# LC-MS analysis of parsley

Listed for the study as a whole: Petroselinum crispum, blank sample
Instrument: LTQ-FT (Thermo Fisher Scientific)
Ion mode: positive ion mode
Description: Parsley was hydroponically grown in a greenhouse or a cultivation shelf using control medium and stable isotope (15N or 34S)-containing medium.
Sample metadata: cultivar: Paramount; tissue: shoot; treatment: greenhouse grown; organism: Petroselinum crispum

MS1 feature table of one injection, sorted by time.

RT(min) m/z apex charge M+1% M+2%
62.24 1112.6192 2.5e4 - - -
62.24 576.2999 2.5e4 - - -
62.34 309.1329 6.5e4 1 17 -
62.73 244.1905 1.8e5 1 15 -
62.73 889.8972 1.4e4 - - -
62.80 1111.8691 4.1e4 1 50 -
62.98 988.5390 1.2e4 - - -
63.06 1112.6255 3.0e4 - - -
63.06 1148.3924 1.9e4 - - -
63.06 1148.1394 1.7e4 - - -
63.12 1111.6231 1.7e4 - - -
63.12 918.9096 1.1e4 - - -
63.19 1327.0449 4.2e4 - - -
63.19 995.2838 3.9e4 2 90 -
63.26 1112.1189 5.1e4 - - -
63.26 995.5343 4.6e4 2 65 -
63.26 1326.3953 2.6e4 3 160 -
63.26 995.0377 2.2e4 - - -
63.26 1327.6861 2.1e4 - - -
63.26 919.1174 1.2e4 - - -
63.35 1034.5074 1.5e5 1 51 24
63.35 1148.6426 2.2e4 - - -
63.42 271.0598 9.4e4 1 16 -
63.42 1112.3698 4.3e4 - - -
63.59 316.2843 5.7e4 - - -
63.59 167.1065 1.2e4 - - -
63.66 889.8852 1.1e4 - - -
63.74 609.3412 5.5e4 - - -
63.74 996.2883 1.6e4 - - -
63.81 1326.7312 3.0e4 - - -
63.88 763.2248 3.2e4 1 43 -
63.88 780.2497 2.8e4 - - -
63.88 383.1488 2.6e4 - - -
63.88 599.1752 2.3e4 - - -
63.88 376.2324 1.0e4 - - -
63.97 797.2634 1.2e5 1 42 11
63.97 661.2859 3.2e4 - - -
63.97 1020.4892 1.4e4 - - -
64.06 621.2910 1.8e4 - - -
64.06 638.3174 1.6e4 - - -
64.14 912.4513 5.5e4 1 53 -
64.14 1112.6298 1.4e4 - - -
64.22 287.2214 1.3e4 - - -
64.30 1004.4977 1.8e5 1 56 23
64.30 705.1801 6.7e4 1 45 -
64.30 722.2062 3.8e4 1 38 -
64.30 1148.1718 1.3e4 - - -
64.37 541.1335 2.8e4 - - -
64.37 1112.8813 1.2e4 - - -
64.51 392.2862 1.5e4 - - -
64.60 724.2217 1.3e4 - - -
64.60 455.1339 1.2e4 - - -
64.60 636.2068 1.1e4 - - -
64.78 301.0701 1.7e4 - - -
64.84 309.1331 2.3e4 - - -
64.84 763.2191 1.6e4 - - -
64.84 501.3335 1.3e4 - - -
64.84 334.1852 1.0e4 - - -
64.90 479.3196 1.5e4 - - -
65.03 192.1383 1.2e4 - - -
65.03 532.3110 1.1e4 - - -
65.09 214.1799 6.7e4 1 12 -
65.09 365.1953 4.1e4 - - -
65.09 382.2227 2.6e4 - - -
65.25 885.4376 5.2e4 - - -
65.25 1141.5041 1.8e4 1 72 -
65.31 705.1793 4.2e4 1 42 -
65.31 722.2054 2.8e4 - - -
65.31 723.2196 1.1e4 - - -
65.44 381.0795 9.6e3 - - -
65.50 666.3686 2.1e5 1 38 -
65.50 649.3422 1.2e5 1 32 -
65.50 631.3309 3.6e4 - - -
65.50 469.2780 2.9e4 - - -
65.50 325.2368 2.5e4 - - -
65.50 343.2951 1.8e4 - - -
65.55 536.2674 5.9e4 1 28 -
65.61 1002.4839 2.6e4 - - -
65.61 1327.3765 9.8e3 - - -
66.03 927.4495 6.0e4 - - -
66.12 483.2716 1.1e4 - - -
66.20 1036.5245 1.9e4 - - -
66.20 975.4873 1.9e4 - - -
66.20 381.0795 1.0e4 - - -
66.28 467.2246 1.4e4 - - -
66.43 318.2999 1.5e5 - - -
66.43 1035.5205 1.2e4 - - -
66.50 1016.4971 1.2e5 - - -
66.50 1017.4808 6.3e4 1 41 14
66.50 667.2382 3.5e4 - - -
66.55 520.1161 1.1e4 - - -
66.62 322.1857 1.8e4 - - -
66.62 199.9877 1.3e4 - - -
66.69 666.3677 2.7e4 - - -
66.76 301.2160 2.4e4 - - -
66.76 818.4324 2.1e4 - - -
66.83 1017.8318 1.7e4 - - -
67.01 541.1341 1.7e4 - - -
67.08 928.4816 5.8e4 1 47 -
67.16 822.4466 4.6e4 1 50 -
67.16 769.3994 3.4e4 1 49 -
67.16 607.3477 9.9e3 - - -
67.26 955.4446 6.7e4 1 50 -
67.26 855.4295 2.8e4 - - -
67.35 1018.0748 1.2e4 - - -
67.48 1017.5932 1.6e4 - - -
67.48 1017.3318 1.4e4 - - -
67.62 634.3141 6.4e4 - - -
67.73 988.5029 1.7e5 1 46 -
67.83 841.4488 5.3e4 - - -
67.83 607.1651 1.0e4 - - -
67.97 341.1807 2.6e4 - - -
67.97 380.2272 1.6e4 - - -
67.97 207.0648 1.3e4 - - -
68.03 381.0727 9.9e3 - - -
68.11 622.3641 6.8e4 1 33 -
68.11 666.3900 4.8e4 1 40 -
68.11 297.1550 1.3e4 - - -
68.19 490.2856 1.4e5 1 27 -
68.19 578.3385 5.8e4 - - -
68.19 534.3127 5.8e4 1 28 -
68.19 321.1719 1.1e4 - - -
68.26 446.2593 1.5e5 1 26 9
68.34 217.0492 4.8e4 - - -
68.34 1062.5423 2.6e4 - - -
68.41 402.2329 7.5e4 1 25 -
68.41 328.2846 5.1e4 1 24 -
68.41 385.2054 1.6e4 - - -
68.41 1017.5934 1.3e4 - - -
68.47 328.1664 1.2e4 - - -
68.47 1017.3356 1.2e4 - - -
68.53 262.2159 9.9e3 - - -
68.66 184.0895 1.5e4 - - -
68.71 1335.7145 1.1e5 - - -
68.71 1336.0322 1.1e5 - - -
68.71 1001.7840 7.3e4 2 84 -
68.71 1002.0346 7.1e4 2 61 -
68.75 1335.3957 1.0e5 - - -
68.75 1341.3862 3.1e4 - - -
68.75 1001.5342 2.3e4 - - -
68.85 583.2551 5.1e4 1 39 -
68.92 381.0781 1.1e4 - - -
68.99 926.4715 1.8e4 - - -
69.17 901.4151 4.1e4 - - -
69.17 668.3845 3.3e4 - - -
69.17 651.3597 2.0e4 - - -
69.33 954.4967 9.9e4 1 55 -
69.33 1032.5288 2.7e4 - - -
69.33 1062.5405 2.6e4 1 60 -
69.33 262.2164 2.0e4 - - -
69.33 280.2267 1.8e4 - - -
69.57 207.0861 3.6e4 - - -
69.57 301.2157 2.9e4 - - -
69.57 660.3952 1.1e4 - - -
69.92 579.3154 2.6e4 1 31 -
70.01 634.3156 8.2e4 1 37 -
70.01 632.3631 5.0e4 1 35 -
70.01 637.3187 2.0e4 - - -
70.08 597.3261 3.6e4 1 35 -
70.08 653.2937 1.7e4 - - -
70.08 650.3730 1.3e4 - - -
70.15 1092.0622 6.9e4 2 124 -
70.21 1092.3141 9.3e4 2 72 -
70.21 1091.8064 3.0e4 - - -
70.21 681.1708 1.1e4 - - -
70.36 250.1776 1.6e4 - - -
70.44 455.3830 3.5e4 - - -
70.44 758.5635 1.0e4 - - -
70.49 291.1949 1.8e4 - - -
70.49 229.1795 1.7e4 - - -
70.49 199.1325 1.4e4 - - -
70.56 954.4979 8.1e4 1 46 -
70.56 273.2529 1.0e4 - - -
70.65 319.1171 1.8e4 - - -
70.74 648.3305 2.0e5 1 35 10
70.74 315.2312 2.8e4 - - -
70.74 245.0806 2.2e4 - - -
71.09 287.0909 1.8e4 - - -
71.17 135.1167 4.0e4 - - -
71.31 583.2544 9.9e4 1 36 -
71.57 942.3525 2.7e4 - - -
71.57 731.2680 1.8e4 - - -
71.57 713.2574 1.7e4 - - -
71.71 264.0862 4.6e4 - - -
71.71 510.1382 2.4e4 - - -
71.82 1044.5385 2.1e4 - - -
71.82 381.0378 1.7e4 - - -
71.86 463.1006 2.5e4 - - -
71.86 409.2644 1.7e4 - - -
71.91 450.1175 1.4e4 - - -
71.96 258.0757 6.1e4 - - -
71.96 433.0912 5.0e4 - - -
71.96 202.0256 1.9e4 - - -
71.96 285.0352 1.7e4 - - -
72.04 659.3628 1.5e5 1 38 -
72.04 353.2680 1.3e5 1 28 -
72.04 497.3102 8.6e4 1 31 -
72.04 515.3211 6.3e4 - - -
72.04 699.3585 4.0e4 - - -
72.39 198.1849 1.7e4 - - -
